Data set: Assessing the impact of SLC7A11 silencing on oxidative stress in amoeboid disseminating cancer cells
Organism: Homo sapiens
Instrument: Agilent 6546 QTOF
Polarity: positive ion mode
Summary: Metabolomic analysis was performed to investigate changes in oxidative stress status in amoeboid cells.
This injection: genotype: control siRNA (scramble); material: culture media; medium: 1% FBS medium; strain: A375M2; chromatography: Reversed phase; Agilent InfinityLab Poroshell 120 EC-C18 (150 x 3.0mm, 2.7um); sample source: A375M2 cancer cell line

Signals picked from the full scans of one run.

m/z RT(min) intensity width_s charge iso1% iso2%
521.035 9.51 5.7e4 10 1 22 5
635.226 9.51 4.5e4 8 1 35 11
372.119 9.51 4.5e4 5 1 19 6
351.090 9.53 7.5e4 9 1 19 -
197.127 9.56 9.9e6 8 1 12 1
265.114 9.56 1.1e6 9 1 13 2
243.132 9.56 3.8e5 8 1 15 2
437.232 9.56 1.1e5 6 1 22 5
155.116 9.56 5.9e4 7 1 9 -
457.041 9.56 5.3e4 8 1 17 -
169.132 9.56 5.1e4 8 1 12 -
143.080 9.56 4.2e4 9 - - -
287.095 9.58 3.3e5 6 1 13 2
181.096 9.59 1.3e6 7 1 11 1
229.099 9.59 9.1e5 7 1 12 5
275.104 9.59 4.4e5 6 1 15 6
133.031 9.59 1.0e5 6 1 7 7
319.067 9.59 6.8e4 6 1 16 -
227.101 9.59 4.3e4 6 1 11 -
297.085 9.61 8.6e4 7 1 15 6
362.238 9.63 1.2e5 6 1 24 -
311.155 9.63 7.2e4 5 1 15 6
240.121 9.63 6.8e4 5 1 15 -
289.173 9.63 4.1e4 8 1 20 -
118.920 9.69 7.6e4 31 - - -
491.122 9.74 5.9e4 10 1 30 -
246.168 9.76 1.8e5 6 1 14 2
481.258 9.76 1.1e5 6 1 28 6
174.184 9.76 5.6e4 5 1 11 -
299.065 9.79 5.7e4 6 1 15 7
335.103 9.83 8.6e4 8 1 23 4
176.970 9.86 5.9e4 30 - - -
525.284 9.93 8.3e4 5 1 28 6
158.959 9.93 6.8e4 32 - - -
491.122 9.96 1.2e5 9 1 21 12
175.033 9.96 8.3e4 11 1 7 -
160.041 10.01 5.3e4 6 1 7 -
481.208 10.03 3.4e5 5 1 29 8
503.189 10.03 5.3e4 5 1 32 9
181.096 10.04 1.5e6 7 1 11 1
229.099 10.04 1.2e6 6 1 12 5
297.086 10.04 1.1e6 6 1 14 6
275.104 10.04 3.4e5 6 1 15 5
133.031 10.04 7.0e4 6 1 6 7
105.032 10.04 6.0e4 8 1 10 -
319.067 10.06 1.1e5 8 1 15 -
569.310 10.09 7.2e4 6 1 29 -
475.322 10.11 8.7e4 6 1 29 7
301.111 10.13 4.9e5 5 1 14 2
101.070 10.13 1.6e5 7 1 6 -
229.153 10.13 1.2e5 7 1 12 -
471.057 10.13 1.1e5 6 1 14 -
551.234 10.13 9.6e4 5 1 29 6
183.148 10.13 6.2e4 7 1 13 -
295.094 10.13 5.5e4 7 1 16 -
727.197 10.13 5.2e4 5 1 30 -
113.070 10.13 5.1e4 7 - - -
220.933 10.13 4.9e4 12 - - -
557.248 10.13 4.9e4 5 1 29 -
579.233 10.13 4.8e4 5 1 35 -
835.369 10.13 4.8e4 5 1 44 -
158.116 10.13 4.3e4 7 1 11 -
211.143 10.14 1.5e7 7 1 15 1
257.148 10.14 2.2e6 7 1 15 2
143.080 10.14 1.2e6 7 1 7 1
155.080 10.14 3.9e5 7 - - -
279.129 10.14 3.0e5 7 1 16 -
115.086 10.14 1.4e5 7 1 5 -
318.140 10.14 9.5e4 6 1 18 -
112.111 10.14 6.4e4 7 1 9 -
597.107 10.19 2.0e5 8 1 32 19
491.122 10.19 4.5e4 10 1 19 13
575.126 10.21 1.3e6 7 1 27 16
160.041 10.21 2.5e5 7 1 8 6
335.103 10.21 2.4e5 7 1 21 6
241.029 10.21 1.3e5 7 1 10 13
416.091 10.21 1.0e5 7 1 23 11
114.036 10.21 1.0e5 7 1 8 -
217.062 10.21 6.7e4 7 1 11 -
761.188 10.21 6.3e4 7 1 37 20
120.010 10.21 5.9e4 6 - - -
203.080 10.21 4.8e4 7 1 13 -
298.050 10.21 4.4e4 6 1 12 10
122.026 10.21 4.4e4 7 - - -
202.082 10.23 9.4e4 4 - - -
613.335 10.23 6.1e4 5 1 28 7
180.100 10.24 9.2e4 5 1 12 -
390.156 10.24 6.2e4 5 1 23 -
158.116 10.28 5.0e4 5 - - -
211.143 10.29 1.4e7 7 1 15 1
257.148 10.29 2.0e6 7 1 14 2
169.096 10.29 1.7e6 6 1 10 1
155.080 10.29 1.0e6 6 1 9 1
126.054 10.29 1.0e6 7 1 7 1
279.129 10.29 2.4e5 6 1 14 3
301.111 10.29 2.3e5 6 1 16 -
127.085 10.29 1.4e5 6 1 6 -
229.153 10.29 1.2e5 7 1 14 -
113.070 10.29 1.1e5 6 1 7 -
471.057 10.29 9.3e4 6 1 16 -
112.111 10.29 6.0e4 7 - - -
295.094 10.29 5.1e4 6 - - -
551.234 10.29 4.7e4 5 1 24 -
141.101 10.29 4.0e4 6 1 8 -
368.119 10.33 1.0e5 7 1 19 3
481.208 10.34 1.0e5 5 1 30 9
657.361 10.36 6.8e4 5 1 32 9
130.064 10.36 4.2e4 8 1 14 -
475.322 10.38 3.3e5 5 1 29 5
346.137 10.38 9.5e4 8 1 23 4
158.959 10.38 7.4e4 26 - - -
390.879 10.38 5.0e4 82 - - -
196.906 10.39 1.1e5 34 - - -
176.970 10.39 5.9e4 25 - - -
214.916 10.41 1.5e5 35 - - -
588.405 10.44 5.6e4 5 1 32 6
120.055 10.53 1.4e5 8 1 7 -
366.960 10.54 4.6e4 13 1 12 -
175.033 10.56 1.0e5 14 1 9 -
321.059 10.59 5.6e4 11 1 13 -
372.119 10.71 5.5e5 14 1 18 5
348.114 10.71 7.3e4 7 1 18 -
197.007 10.73 7.6e4 12 2 23 -
230.046 10.73 5.6e4 14 1 15 6
355.061 10.74 2.1e6 8 1 23 5
273.089 10.74 1.3e5 10 - - -
377.042 10.74 1.2e5 10 1 21 -
261.019 10.74 8.8e4 8 1 17 5
274.095 10.74 6.7e4 10 1 21 -
374.034 10.74 4.9e4 10 2 41 -
211.143 10.76 1.1e7 7 1 14 1
169.096 10.76 1.4e6 7 1 10 1
257.148 10.76 1.1e6 6 1 13 2
155.080 10.76 8.5e5 7 1 8 1
126.054 10.76 8.2e5 7 1 7 1
127.085 10.76 9.7e4 7 1 8 -
113.070 10.76 9.1e4 7 1 8 -
198.951 10.76 5.9e4 19 - - -
471.057 10.76 4.8e4 8 - - -
229.153 10.76 4.6e4 7 1 15 -
279.129 10.78 6.9e5 10 - - -
393.008 10.81 4.9e4 12 1 22 -
326.114 10.84 1.5e5 15 1 21 7
394.101 10.86 5.7e5 5 1 18 6
260.183 10.86 5.2e4 5 1 16 -
537.146 10.88 6.2e4 6 1 23 9
516.168 10.89 5.5e4 6 - - -
456.176 10.93 5.2e4 6 1 26 -
471.056 10.94 8.4e4 7 1 18 4
701.488 10.94 7.2e4 5 1 48 10
112.111 10.94 4.7e4 7 1 9 -
183.148 10.94 4.4e4 7 1 15 -
211.143 10.96 1.4e7 7 1 15 1
279.129 10.96 1.4e6 8 1 14 2
143.080 10.96 1.1e6 7 1 7 1
257.147 10.96 8.6e5 7 1 14 2
301.111 10.96 7.5e5 6 1 14 2
126.054 10.96 4.4e5 7 1 7 -
155.080 10.96 3.6e5 7 1 8 1
835.372 10.96 1.7e5 5 1 41 12
101.070 10.96 1.4e5 7 1 5 -
115.085 10.96 1.2e5 7 1 7 -
557.250 10.96 1.0e5 6 1 27 -
579.233 10.96 9.9e4 5 1 31 6
551.234 10.96 5.7e4 5 1 28 -
857.355 10.96 5.7e4 5 1 40 15
113.070 10.96 5.3e4 7 1 7 -
295.094 10.96 4.8e4 7 1 16 -
229.153 10.96 4.3e4 6 1 13 -
515.165 11.03 2.3e5 6 1 27 9
118.919 11.06 6.4e4 23 - - -
375.095 11.21 6.2e5 11 1 18 6
347.079 11.21 7.4e4 12 - - -
567.022 11.21 4.5e4 12 1 19 11
309.124 11.23 5.9e6 11 1 18 -
353.114 11.23 1.7e6 12 1 19 5
160.041 11.23 7.0e5 12 1 8 5
335.103 11.23 5.0e5 12 1 19 5
683.212 11.23 2.5e5 10 1 36 17
114.036 11.23 1.8e5 12 - - -
217.062 11.23 1.6e5 12 1 12 6
727.201 11.23 1.5e5 10 1 40 17
100.038 11.23 1.2e5 11 1 9 -
705.219 11.23 1.0e5 6 1 39 19
175.060 11.23 9.0e4 12 - - -
661.230 11.23 8.0e4 10 1 46 18
191.083 11.23 6.0e4 11 1 10 6
176.052 11.23 5.5e4 11 1 10 -
264.122 11.23 5.4e4 12 - - -
178.104 11.23 4.6e4 11 1 9 -
129.055 11.23 4.5e4 11 1 11 -
253.129 11.24 3.0e5 12 1 19 2
331.106 11.26 1.6e6 12 1 19 5
639.223 11.28 3.8e5 10 1 37 14
174.057 11.29 1.0e6 11 - - -
128.052 11.29 6.2e5 11 - - -
177.100 11.29 3.5e5 11 - - -
263.119 11.29 2.8e5 11 - - -
311.122 11.29 2.7e5 11 1 22 -
309.162 11.29 2.2e5 11 1 19 -
617.241 11.29 1.4e5 10 1 37 16
136.074 11.29 1.3e5 11 - - -
164.051 11.29 6.1e4 11 1 13 -
113.028 11.29 6.1e4 11 - - -
275.136 11.29 5.0e4 11 - - -
116.069 11.31 4.2e4 12 1 10 -
352.123 11.36 2.2e5 4 - - -
189.069 11.36 7.1e4 14 - - -
130.064 11.36 5.0e4 5 - - -
188.069 11.38 5.9e5 5 - - -
330.142 11.38 2.7e5 5 1 28 -
284.137 11.38 2.7e5 5 1 21 -
132.079 11.38 1.3e5 5 1 10 -
146.059 11.38 1.2e5 5 1 9 -
118.064 11.38 7.8e4 5 - - -
144.079 11.38 7.3e4 5 - - -
158.082 11.38 7.0e4 5 - - -
143.071 11.38 5.3e4 5 - - -
115.053 11.38 4.5e4 5 - - -
117.056 11.38 4.3e4 5 - - -
245.126 11.58 1.1e6 6 1 15 2
119.071 11.58 2.1e5 6 1 12 -
291.131 11.58 9.8e4 6 1 21 -
188.068 11.58 9.7e4 6 1 17 -
284.136 11.58 9.0e4 6 1 19 -
118.064 11.58 8.9e4 6 - - -
330.141 11.58 5.2e4 6 1 19 -
245.125 12.06 3.9e6 6 1 18 2
119.071 12.06 9.3e5 6 1 9 -
313.111 12.06 4.3e5 6 1 18 2
118.063 12.06 2.5e5 6 - - -
291.130 12.06 2.3e5 6 1 18 3
103.052 12.06 6.6e4 6 - - -
126.053 12.06 5.6e4 6 - - -
130.063 12.06 5.5e4 7 1 13 -
104.048 12.06 5.2e4 7 1 12 -
146.094 12.06 4.9e4 6 - - -
385.140 12.89 6.3e4 6 1 20 -
1222.035 12.93 5.0e4 7 1 27 -
1222.177 12.94 6.7e4 6 1 14 -
1222.320 12.94 6.4e4 7 - - -
1222.463 12.94 5.8e4 6 - - -
1069.531 12.94 5.6e4 6 - - -
1069.656 12.94 4.8e4 7 - - -
1222.607 12.94 4.3e4 6 - - -
1069.406 12.94 4.1e4 6 2 76 -
581.163 12.96 2.2e5 11 1 35 17
603.145 12.96 6.9e4 11 1 37 17
346.253 13.45 5.0e4 5 1 23 -
328.158 13.51 1.2e5 5 1 18 -
371.234 13.53 4.3e4 4 1 19 -
313.093 13.58 1.3e5 7 1 21 6
357.083 13.60 4.8e6 6 1 20 5
691.176 13.60 2.2e6 6 1 39 17
160.040 13.60 8.7e5 6 1 7 4
176.067 13.60 7.5e5 6 1 10 1
198.049 13.60 6.0e5 6 1 11 1
182.021 13.60 3.4e5 6 1 9 6
114.035 13.60 2.8e5 6 1 6 5
713.157 13.60 1.4e5 6 1 39 17
335.100 13.60 1.4e5 8 1 21 7
329.087 13.60 1.4e5 7 1 20 7
373.055 13.60 1.2e5 7 1 22 15
285.098 13.60 1.1e5 6 1 20 5
189.066 13.60 1.1e5 7 1 9 5
1047.250 13.60 9.5e4 5 1 60 32
379.063 13.60 8.3e4 7 1 20 -
521.119 13.60 7.2e4 5 2 62 -
354.073 13.60 6.1e4 6 2 50 -
307.106 13.60 5.8e4 7 1 23 -
441.603 13.60 5.1e4 5 2 48 -
883.101 13.60 5.1e4 6 1 46 20
549.008 13.60 4.7e4 8 1 26 -
735.138 13.60 4.5e4 6 1 39 17
358.124 13.60 4.2e4 6 - - -
266.168 13.85 4.9e4 5 1 14 -
687.205 14.08 1.5e5 7 1 41 18
648.218 14.51 7.9e4 5 1 36 10
196.905 14.61 4.2e4 158 - - -
406.197 14.71 9.1e4 5 1 38 -
320.254 14.75 4.5e4 5 1 22 -
214.915 14.86 5.8e4 181 - - -
257.133 14.90 1.0e5 7 1 12 -
355.364 14.95 2.8e5 8 1 27 3
523.173 15.00 1.1e5 6 1 33 6
339.370 15.11 9.7e5 9 1 26 3
322.343 15.11 1.5e5 9 1 27 4
616.170 15.50 2.5e5 9 1 38 10
684.156 15.51 5.4e4 8 1 42 11
648.220 15.66 2.1e5 6 1 35 8
214.250 15.66 4.1e4 7 1 23 -
431.090 15.71 6.6e4 6 1 32 -
472.298 15.71 4.5e4 6 1 32 -
273.088 15.88 6.1e4 6 1 25 -
158.152 16.01 4.4e4 8 1 11 -
225.146 16.13 5.8e4 7 1 17 -
309.128 16.45 4.2e4 6 1 17 -
253.261 16.50 4.4e4 7 1 25 -
270.313 16.65 6.2e4 5 1 19 -
311.144 16.66 6.9e4 10 1 18 -
287.083 16.73 5.9e4 9 1 13 13
333.164 16.88 2.8e5 7 1 20 3
367.206 16.91 5.5e4 9 1 21 6
339.334 16.95 1.1e5 7 1 25 4
304.298 17.11 2.3e6 5 1 28 3
212.235 17.11 1.4e5 5 1 17 -
412.317 17.23 4.6e4 5 1 29 7
437.190 17.30 2.3e5 6 1 28 4
453.164 17.30 2.0e5 6 1 30 10
474.256 17.30 5.1e4 6 1 30 9
553.365 17.43 1.0e5 9 - - -
323.144 17.50 6.8e5 7 1 15 2
257.113 17.70 1.5e5 8 1 17 3
298.345 17.71 1.3e5 5 1 23 3
554.369 17.95 5.1e4 8 - - -
919.472 18.08 6.6e4 6 1 53 17
554.369 18.10 5.0e4 11 - - -
453.206 18.13 1.2e5 16 1 25 7
435.196 18.15 8.5e4 6 1 22 -
332.329 18.21 1.9e6 5 1 28 3
240.267 18.21 9.3e4 5 1 23 -
402.355 18.23 1.4e5 6 1 26 5
339.110 18.26 8.6e4 6 1 21 4
451.190 18.30 6.2e4 9 1 27 -
823.309 18.30 5.0e4 7 1 51 20
429.237 18.40 5.0e4 69 - - -
414.267 18.46 1.4e5 66 - - -
284.329 18.46 5.8e4 6 1 21 -
803.537 18.50 8.2e4 54 1 59 -
554.369 18.50 5.1e4 7 - - -
326.376 18.56 1.7e6 5 1 26 4
298.345 18.60 1.2e5 6 1 22 3
413.263 18.65 5.2e5 65 - - -
928.668 18.65 1.0e5 73 1 41 -
927.665 18.70 1.7e5 72 - - -
324.360 18.85 5.2e4 10 1 29 -
149.022 18.85 4.5e4 57 1 12 -
371.114 18.93 7.6e4 6 1 28 4
360.360 18.96 7.2e4 5 1 27 -
509.232 19.00 5.2e4 7 1 31 -
430.386 19.05 1.3e5 6 1 27 5
431.295 19.06 4.3e4 7 1 22 6
387.269 19.10 7.7e4 7 1 20 5
343.243 19.13 4.8e4 6 1 24 -
400.376 19.16 4.6e4 5 1 30 -
327.154 19.33 3.6e5 8 1 21 3
388.385 19.42 4.3e4 10 - - -
569.289 19.45 6.2e4 13 1 35 10
235.168 19.48 4.9e4 6 1 19 -
386.379 19.50 3.3e5 30 1 31 -
561.227 19.62 9.2e4 5 1 35 8
299.160 19.63 2.6e5 7 1 22 3
221.115 19.63 1.0e5 7 1 17 -
521.202 19.73 8.3e4 6 1 37 8
421.217 19.80 4.8e5 6 1 24 4
489.206 19.83 9.8e5 6 1 26 6
484.251 19.83 4.0e4 5 1 25 -
597.233 19.92 4.7e4 5 1 33 -
421.229 19.92 4.6e4 6 1 24 -
